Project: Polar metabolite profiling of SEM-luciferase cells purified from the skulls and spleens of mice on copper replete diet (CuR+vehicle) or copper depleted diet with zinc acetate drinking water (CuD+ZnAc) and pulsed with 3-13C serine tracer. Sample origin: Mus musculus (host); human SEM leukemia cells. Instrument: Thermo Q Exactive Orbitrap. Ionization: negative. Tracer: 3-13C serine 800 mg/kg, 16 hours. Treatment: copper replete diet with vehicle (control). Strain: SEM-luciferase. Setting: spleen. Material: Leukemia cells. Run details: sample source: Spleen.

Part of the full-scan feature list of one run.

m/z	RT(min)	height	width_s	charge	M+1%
94.981	0.44	9.7e6	6	-	-
94.981	0.82	1.2e7	8	-	-
94.981	0.86	1.2e7	8	-	-
94.981	1.10	1.1e7	7	-	-
94.981	1.31	1.2e7	8	-	-
885.556	1.68	1.1e7	12	1	50
747.523	1.68	4.1e6	12	1	53
297.154	1.74	4.2e6	102	-	-
255.234	1.78	4.5e7	18	1	17
283.265	1.78	4.0e7	18	1	21
281.249	1.78	2.6e7	16	1	19
279.234	1.78	1.3e7	18	1	22
331.265	1.78	7.7e6	14	1	22
847.007	1.78	5.8e6	19	1	42
303.234	1.78	4.8e6	14	1	24
818.561	1.78	4.1e6	75	1	49
820.576	1.78	3.9e6	72	1	42
305.249	1.78	3.8e6	15	1	26
227.202	1.80	1.8e7	18	1	15
293.177	1.81	2.5e7	18	1	18
424.992	1.81	2.1e7	23	1	21
242.013	1.81	1.7e7	23	-	-
347.035	1.81	4.6e6	22	1	19
332.007	1.81	4.3e6	22	-	-
106.041	1.81	3.9e6	5	-	-
309.172	1.83	9.2e6	18	1	22
842.563	1.85	4.8e6	55	1	54
374.246	1.89	9.8e6	19	1	20
422.998	1.91	2.7e8	23	1	19
379.008	1.91	2.3e8	22	1	17
226.018	1.91	9.0e7	24	1	10
153.997	1.91	5.8e7	18	-	-
333.015	1.91	2.1e7	23	-	-
306.986	1.91	1.5e7	22	-	-
350.976	1.91	1.4e7	23	1	15
538.155	1.91	6.8e6	23	1	33
335.018	1.91	4.7e6	24	-	-
454.970	1.91	4.6e6	23	1	19
349.009	1.91	3.8e6	22	-	-
547.964	1.97	8.4e6	15	1	27
143.108	1.97	4.2e6	7	-	-
242.177	2.04	2.4e7	16	1	13
157.124	2.06	7.4e6	22	-	-
94.981	2.08	1.5e7	45	-	-
205.160	2.08	9.6e6	29	-	-
143.108	2.08	6.5e6	11	1	9
129.092	2.10	4.8e6	11	1	10
228.161	2.10	4.1e6	11	1	12
135.945	2.16	3.9e6	31	-	-
422.117	2.18	1.1e7	6	2	43
147.020	2.18	5.3e6	5	-	-
115.077	2.20	9.5e6	7	1	6
138.020	2.20	7.2e6	16	-	-
646.989	2.22	8.9e6	24	1	26
277.030	2.25	4.1e6	13	1	13
155.986	2.27	3.9e7	11	1	7
135.057	2.27	1.7e7	14	1	9
161.036	2.27	1.1e7	11	1	8
199.976	2.27	1.0e7	11	1	9
141.983	2.27	7.0e6	11	1	7
192.013	2.27	6.4e6	13	1	10
503.983	2.27	4.9e6	13	1	21
236.003	2.27	4.7e6	11	1	12
112.986	2.33	7.0e6	9	-	-
138.020	2.41	7.6e6	15	-	-
136.994	2.41	6.1e6	17	-	-
120.999	2.45	9.5e6	18	-	-
170.002	2.48	2.3e7	13	1	8
161.990	2.52	6.9e6	42	1	9
190.055	2.52	4.7e6	17	1	10
110.991	2.56	6.8e6	7	-	-
223.986	2.58	6.0e6	36	-	-
397.948	2.58	4.8e6	21	-	-
150.002	2.60	1.3e7	44	-	-
122.007	2.60	5.7e6	32	-	-
138.986	2.64	1.3e7	7	-	-
446.972	2.66	7.0e7	32	1	19
94.981	2.66	1.5e7	25	-	-
366.971	2.66	1.0e7	14	-	-
121.030	2.66	7.0e6	16	-	-
178.992	2.68	2.6e8	45	1	8
148.994	2.68	7.9e7	44	1	7
222.982	2.68	7.1e7	37	-	-
193.008	2.68	6.6e7	48	1	10
164.989	2.68	4.3e7	46	-	-
220.019	2.68	5.5e6	46	-	-
82.996	2.68	4.0e6	6	-	-
136.004	2.70	1.0e7	6	-	-
147.020	2.70	9.8e6	40	-	-
107.992	2.71	1.4e7	7	-	-
136.994	2.71	8.2e6	28	-	-
114.968	2.73	8.5e6	7	-	-
458.910	2.77	4.0e7	22	1	18
142.963	2.77	3.0e7	7	-	-
123.009	2.77	2.3e7	7	-	-
82.996	2.77	9.3e6	6	-	-
152.972	2.79	6.7e6	21	-	-
153.993	2.83	6.9e6	9	-	-
123.009	2.85	2.7e7	18	1	8
170.958	2.85	1.7e7	24	-	-
